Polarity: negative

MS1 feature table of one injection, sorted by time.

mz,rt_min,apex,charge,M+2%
691.400,14.58,2.0e1,-,-
495.336,14.58,9.6e0,-,-
183.857,14.58,9.1e0,-,-
437.340,14.59,1.3e1,-,-
146.933,14.59,7.0e0,-,-
670.498,14.60,1.2e1,-,-
889.696,14.60,3.7e1,-,-
112.986,14.60,2.1e1,-,-
916.662,14.60,1.1e1,-,-
138.871,14.61,3.8e1,-,-
144.916,14.62,1.0e1,-,-
406.275,14.63,3.0e1,-,-
411.244,14.63,1.1e1,-,-
465.317,14.65,2.6e1,-,-
178.861,14.65,2.2e1,-,-
182.862,14.65,2.0e1,-,-
299.267,14.65,6.1e0,-,-
174.830,14.66,5.9e1,-,-
159.867,14.66,2.2e1,-,-
118.927,14.66,1.5e1,-,-
572.429,14.66,1.4e1,-,-
208.832,14.66,1.4e1,-,-
134.889,14.68,6.2e1,-,-
140.870,14.68,1.3e1,-,-
395.259,14.68,8.2e0,-,-
160.841,14.69,1.9e1,-,-
486.277,14.69,1.6e1,-,-
210.827,14.69,1.2e1,-,-
125.909,14.69,1.1e1,-,-
293.178,14.70,3.6e1,-,-
117.924,14.70,3.2e1,-,-
407.269,14.70,1.6e1,-,-
162.841,14.70,1.5e1,-,-
101.930,14.70,1.2e1,-,-
328.754,14.70,1.1e1,-,-
118.899,14.70,9.5e0,-,-
482.343,14.71,1.5e1,-,-
670.510,14.71,1.3e1,-,-
613.432,14.72,1.2e1,-,-
905.681,14.72,9.1e0,-,-
138.875,14.73,2.9e1,-,-
180.856,14.73,1.7e1,-,-
182.857,14.73,1.5e1,-,-
698.511,14.73,1.5e1,-,-
176.825,14.73,1.4e1,-,-
160.847,14.73,1.3e1,-,-
117.927,14.74,3.3e1,-,-
656.408,14.74,9.1e0,-,-
485.288,14.75,5.5e1,-,-
293.184,14.75,3.9e1,-,-
102.952,14.75,8.4e0,-,-
134.893,14.76,5.2e1,-,-
178.864,14.76,1.9e1,-,-
668.522,14.76,6.1e0,-,-
180.860,14.76,2.5e1,-,-
421.230,14.76,1.9e1,-,-
163.866,14.77,1.6e1,-,-
326.754,14.77,1.0e1,-,-
192.831,14.77,8.1e0,-,-
765.594,14.78,8.7e0,-,-
915.675,14.79,3.3e1,-,-
904.675,14.80,1.9e1,-,-
318.730,14.80,1.8e1,-,-
125.926,14.81,1.5e1,-,-
793.604,14.81,7.1e0,-,-
174.830,14.82,5.6e1,-,-
102.931,14.82,1.5e1,-,-
349.231,14.82,1.3e1,-,-
137.007,14.82,1.1e1,-,-
134.890,14.82,6.3e1,-,-
903.689,14.82,4.2e1,-,-
703.547,14.82,1.7e1,-,-
249.141,14.82,6.1e0,-,-
102.914,14.83,1.0e1,-,-
681.517,14.83,8.1e0,-,-
112.986,14.84,1.8e1,-,-
182.855,14.84,1.5e1,-,-
293.178,14.85,3.9e1,-,-
492.110,14.85,1.5e1,-,-
890.686,14.85,1.5e1,-,-
184.861,14.85,1.3e1,-,-
655.406,14.86,1.3e1,-,-
263.163,14.87,5.0e1,-,-
199.802,14.87,1.4e1,-,-
572.417,14.87,1.4e1,-,-
118.899,14.87,1.0e1,-,-
889.692,14.87,5.5e1,-,-
200.855,14.87,1.8e1,-,-
118.922,14.87,1.3e1,-,-
140.868,14.87,1.0e1,-,-
136.879,14.88,4.5e1,-,-
957.609,14.88,9.1e0,-,-
253.216,14.88,6.9e0,-,-
117.926,14.90,2.9e1,-,-
160.843,14.90,2.6e1,-,-
293.183,14.91,4.0e1,-,-
713.188,14.91,1.2e1,-,-
325.186,14.92,3.4e1,-,-
467.317,14.92,2.3e1,-,-
465.333,14.93,3.2e1,-,-
451.330,14.93,3.3e1,-,-
917.707,14.93,1.1e1,-,-
249.155,14.93,1.0e1,-,-
120.896,14.93,7.1e0,-,-
134.895,14.94,5.2e1,-,-
102.937,14.94,1.5e1,-,-
114.936,14.94,1.4e1,-,-
112.983,14.95,2.3e1,-,-
216.851,14.95,1.4e1,-,-
144.906,14.95,1.0e1,-,-
126.883,14.95,6.1e0,-,-
492.110,14.96,2.6e1,-,-
494.103,14.96,2.3e1,-,-
218.820,14.96,9.1e0,-,-
929.655,14.97,1.7e1,-,-
903.692,14.98,5.1e1,-,-
176.829,14.98,2.0e1,-,-
182.864,14.98,1.8e1,-,-
655.420,14.98,1.6e1,-,-
846.611,14.98,1.2e1,-,-
101.932,14.99,1.4e1,-,-
889.686,15.00,6.2e1,-,-
197.808,15.00,3.3e1,-,-
495.330,15.00,2.1e1,-,-
118.899,15.00,1.4e1,-,-
1026.525,15.00,1.0e1,-,-
174.828,15.02,5.7e1,-,-
711.509,15.02,2.8e1,-,-
572.430,15.02,2.3e1,-,-
899.632,15.02,1.7e1,-,-
123.898,15.02,7.1e0,-,-
325.180,15.03,2.9e1,-,-
208.826,15.03,2.3e1,-,-
713.529,15.03,1.8e1,-,-
184.856,15.03,1.3e1,-,-
452.333,15.03,1.3e1,-,-
1028.550,15.03,1.0e1,-,-
699.508,15.04,2.0e1,-,-
714.170,15.04,1.3e1,-,-
162.843,15.04,3.0e1,-,-
492.108,15.04,2.8e1,-,-
314.750,15.04,1.8e1,-,-
138.870,15.05,2.3e1,-,-
161.865,15.05,1.7e1,-,-
1014.589,15.05,1.4e1,-,-
638.530,15.05,7.1e0,-,-
985.601,15.06,1.2e1,-,-
163.868,15.06,1.1e1,-,-
451.324,15.07,4.6e1,-,-
352.282,15.07,2.3e1,-,-
219.847,15.07,1.4e1,-,-
916.678,15.08,3.2e1,-,-
407.260,15.08,1.7e1,-,-
136.875,15.09,3.5e1,-,-
176.828,15.09,1.7e1,-,-
479.346,15.09,1.6e1,-,-
293.177,15.10,4.7e1,-,-
485.284,15.11,5.8e1,-,-
125.927,15.11,2.9e1,-,-
114.937,15.11,2.1e1,-,-
920.660,15.11,1.4e1,-,-
200.855,15.12,3.9e1,-,-
162.839,15.12,2.9e1,-,-
208.826,15.12,2.7e1,-,-
713.176,15.12,2.3e1,-,-
199.852,15.13,3.8e1,-,-
325.183,15.13,3.8e1,-,-
197.812,15.13,3.0e1,-,-
113.924,15.13,2.4e1,-,-
451.333,15.15,5.0e1,-,-
684.519,15.15,2.5e1,-,-
264.171,15.15,1.6e1,-,-
134.894,15.15,6.5e1,-,-
885.654,15.15,2.1e1,-,-
494.102,15.17,4.3e1,-,-
713.495,15.17,3.1e1,-,-
216.849,15.17,2.6e1,-,-
685.521,15.17,2.5e1,-,-
486.287,15.17,2.2e1,-,-
977.595,15.17,1.6e1,-,-
916.690,15.18,3.8e1,1,-
308.750,15.18,2.1e1,-,-
1012.556,15.18,2.1e1,-,-
482.345,15.18,1.9e1,-,-
164.838,15.18,1.4e1,-,-
421.228,15.18,1.4e1,-,-
118.899,15.18,1.2e1,-,-
144.922,15.19,1.9e1,-,-
681.484,15.20,1.4e1,-,-
195.814,15.20,2.1e1,-,-
495.100,15.20,1.3e1,-,-
900.673,15.21,2.4e1,-,-
667.523,15.21,2.3e1,-,-
114.934,15.21,2.1e1,-,-
102.933,15.21,1.5e1,-,-
192.834,15.22,1.3e1,-,-
214.819,15.22,1.1e1,-,-
125.926,15.23,3.1e1,-,-
655.453,15.23,2.7e1,-,-
915.668,15.24,5.3e1,-,-
195.809,15.24,2.6e1,-,-
437.338,15.24,2.5e1,-,-
465.342,15.25,4.5e1,-,-
136.883,15.25,4.5e1,-,-
886.674,15.25,2.3e1,-,-
931.671,15.25,2.0e1,-,-
161.867,15.25,1.7e1,-,-
321.220,15.26,2.5e1,-,-
457.308,15.26,2.4e1,-,-
671.491,15.26,2.2e1,-,-
637.142,15.26,9.2e0,-,-
199.804,15.26,1.7e1,-,-
192.834,15.26,1.3e1,-,-
406.269,15.27,5.4e1,-,-
494.104,15.27,3.9e1,-,-
118.926,15.27,2.0e1,-,-
845.612,15.27,1.4e1,-,-
497.340,15.28,1.5e1,-,-
569.385,15.29,2.3e1,-,-
987.602,15.29,1.2e1,-,-
125.930,15.30,2.0e1,-,-
339.202,15.30,1.4e1,-,-
930.673,15.31,2.9e1,-,-
308.746,15.31,1.7e1,-,-
904.693,15.31,4.9e1,-,-
572.429,15.31,3.7e1,-,-
697.506,15.31,3.7e1,-,-
929.686,15.31,3.4e1,-,-
874.664,15.31,2.2e1,-,-
977.591,15.32,1.8e1,-,-
127.873,15.32,1.6e1,-,-
117.926,15.33,6.4e1,-,-
197.807,15.33,3.9e1,-,-
572.436,15.33,3.0e1,-,-
913.666,15.33,1.9e1,-,-
671.517,15.33,1.5e1,-,-
958.660,15.33,1.2e1,-,-
483.345,15.33,1.2e1,-,-
184.863,15.33,1.1e1,-,-
890.693,15.34,3.8e1,-,-
216.856,15.34,1.6e1,-,-
164.838,15.34,1.5e1,-,-
263.164,15.35,6.5e1,-,-
293.178,15.35,5.0e1,-,-
1013.560,15.35,2.9e1,-,-
918.695,15.35,2.0e1,-,-
681.521,15.35,1.9e1,-,-
136.895,15.36,4.1e1,-,-
114.935,15.36,3.2e1,-,-
486.291,15.36,2.1e1,-,-
670.505,15.36,3.4e1,-,-
112.985,15.36,3.2e1,-,-
495.323,15.37,3.0e1,-,-
125.874,15.37,1.4e1,-,-
923.670,15.37,1.3e1,-,-
406.268,15.38,5.7e1,-,-
1014.571,15.38,3.2e1,-,-
713.174,15.38,2.8e1,-,-
1041.557,15.38,1.5e1,-,-
639.510,15.38,1.4e1,-,-
684.523,15.39,4.1e1,-,-
979.597,15.39,1.9e1,-,-
613.480,15.39,1.7e1,-,-
846.618,15.39,1.6e1,-,-
458.325,15.39,1.4e1,-,-
1058.531,15.39,1.1e1,-,-
168.839,15.40,5.9e1,-,-
467.326,15.40,4.1e1,-,-
407.269,15.40,3.1e1,-,-
195.813,15.40,2.9e1,-,-
569.395,15.40,2.7e1,-,-
496.097,15.40,2.3e1,-,-
136.865,15.40,1.7e1,-,-
727.482,15.41,2.1e1,-,-
780.632,15.41,1.4e1,-,-
339.196,15.41,1.1e1,-,-
395.262,15.42,4.1e1,-,-
325.184,15.42,3.3e1,-,-
925.661,15.42,2.1e1,-,-
210.822,15.42,2.0e1,-,-
987.568,15.42,1.8e1,-,-
132.865,15.42,1.2e1,-,-
406.276,15.42,5.9e1,-,-
485.284,15.42,5.7e1,-,-
779.617,15.42,2.3e1,-,-
641.412,15.42,2.0e1,-,-
914.665,15.42,1.5e1,-,-
263.162,15.43,6.3e1,1,-
698.516,15.43,2.1e1,-,-
221.841,15.43,1.4e1,-,-
127.876,15.43,1.3e1,-,-
1028.551,15.44,3.4e1,-,-
1026.539,15.44,3.1e1,-,-
629.447,15.44,3.0e1,-,-
670.509,15.44,2.7e1,-,-
114.937,15.44,2.3e1,-,-
164.837,15.44,1.9e1,-,-
439.278,15.44,1.7e1,-,-
505.188,15.44,1.2e1,-,-
199.850,15.45,5.3e1,-,-
899.677,15.45,3.2e1,-,-
1020.622,15.45,1.5e1,-,-
406.272,15.46,6.0e1,-,-
483.353,15.46,2.6e1,-,-
845.600,15.47,3.3e1,-,-
943.618,15.47,2.3e1,-,-
931.678,15.47,2.2e1,-,-
144.915,15.47,1.7e1,-,-
465.338,15.47,5.5e1,1,-
160.844,15.47,4.9e1,-,-
125.928,15.48,3.0e1,-,-
714.184,15.48,1.6e1,-,-
937.640,15.48,1.4e1,-,-
339.203,15.48,1.3e1,-,-
685.497,15.49,3.9e1,-,-
451.331,15.50,5.5e1,-,-
321.218,15.50,2.4e1,-,-
573.441,15.50,2.3e1,-,-
216.850,15.50,2.1e1,-,-
495.329,15.51,2.8e1,-,-
200.859,15.52,3.6e1,-,-
919.672,15.52,3.4e1,-,-
752.309,15.52,2.2e1,-,-
495.107,15.52,1.7e1,-,-
136.889,15.53,4.4e1,-,-
871.641,15.53,3.1e1,-,-
483.338,15.53,3.0e1,-,-
264.166,15.53,1.7e1,-,-
976.587,15.53,2.9e1,-,-
600.466,15.53,1.6e1,-,-
102.941,15.53,1.3e1,-,-
197.810,15.54,5.4e1,-,-
451.336,15.54,4.9e1,-,-
395.260,15.54,3.1e1,-,-
264.168,15.54,2.0e1,-,-
981.587,15.54,1.7e1,-,-
917.679,15.55,4.1e1,-,-
496.106,15.55,3.3e1,-,-
667.504,15.55,3.1e1,-,-
174.830,15.55,3.0e1,-,-
101.932,15.55,2.8e1,-,-
900.646,15.55,2.8e1,-,-
872.656,15.55,1.9e1,-,-
466.331,15.55,1.8e1,-,-
669.515,15.56,5.9e1,-,-
168.840,15.56,4.9e1,-,-
153.873,15.56,1.7e1,-,-
118.900,15.56,1.6e1,-,-
367.234,15.56,1.2e1,-,-
485.293,15.57,6.3e1,-,-
929.676,15.57,4.9e1,-,-
160.840,15.58,4.9e1,-,-
684.517,15.58,4.7e1,-,-
925.229,15.58,2.1e1,-,-
451.330,15.58,5.1e1,-,-
208.823,15.58,3.1e1,-,-
219.846,15.58,2.7e1,-,-
407.275,15.58,2.2e1,-,-
923.665,15.58,1.6e1,-,-
200.853,15.59,3.7e1,-,-
1028.531,15.59,3.5e1,-,-
164.836,15.59,2.9e1,-,-
940.627,15.59,2.1e1,-,-
917.704,15.60,4.3e1,-,-
978.571,15.60,1.5e1,-,-
221.842,15.61,1.8e1,-,-
832.633,15.61,1.7e1,-,-
153.869,15.61,1.6e1,-,-
714.182,15.61,1.6e1,-,-
983.592,15.61,1.0e1,-,-
871.660,15.62,2.8e1,-,-
118.930,15.62,2.1e1,-,-
485.285,15.63,4.8e1,-,-
872.676,15.63,2.5e1,-,-
712.518,15.63,2.0e1,-,-
944.663,15.63,1.6e1,-,-
713.469,15.64,2.5e1,-,-
954.617,15.64,1.9e1,-,-
890.702,15.64,5.3e1,-,-
929.692,15.64,4.8e1,-,-
199.854,15.64,4.5e1,-,-
199.801,15.64,3.4e1,-,-
425.272,15.64,3.2e1,-,-
407.265,15.64,3.0e1,-,-
493.115,15.64,2.9e1,-,-
700.487,15.64,2.6e1,-,-
781.628,15.64,2.4e1,-,-
395.253,15.64,2.2e1,-,-
956.624,15.64,1.3e1,-,-
113.928,15.65,2.5e1,-,-
123.901,15.65,1.3e1,-,-
739.434,15.65,9.2e0,-,-
293.179,15.66,4.6e1,-,-
885.673,15.66,4.6e1,-,-
886.695,15.66,2.5e1,-,-
713.169,15.66,2.3e1,-,-
321.215,15.66,2.2e1,-,-
496.332,15.66,1.3e1,-,-
1026.544,15.67,4.8e1,-,-
699.507,15.67,4.5e1,-,-
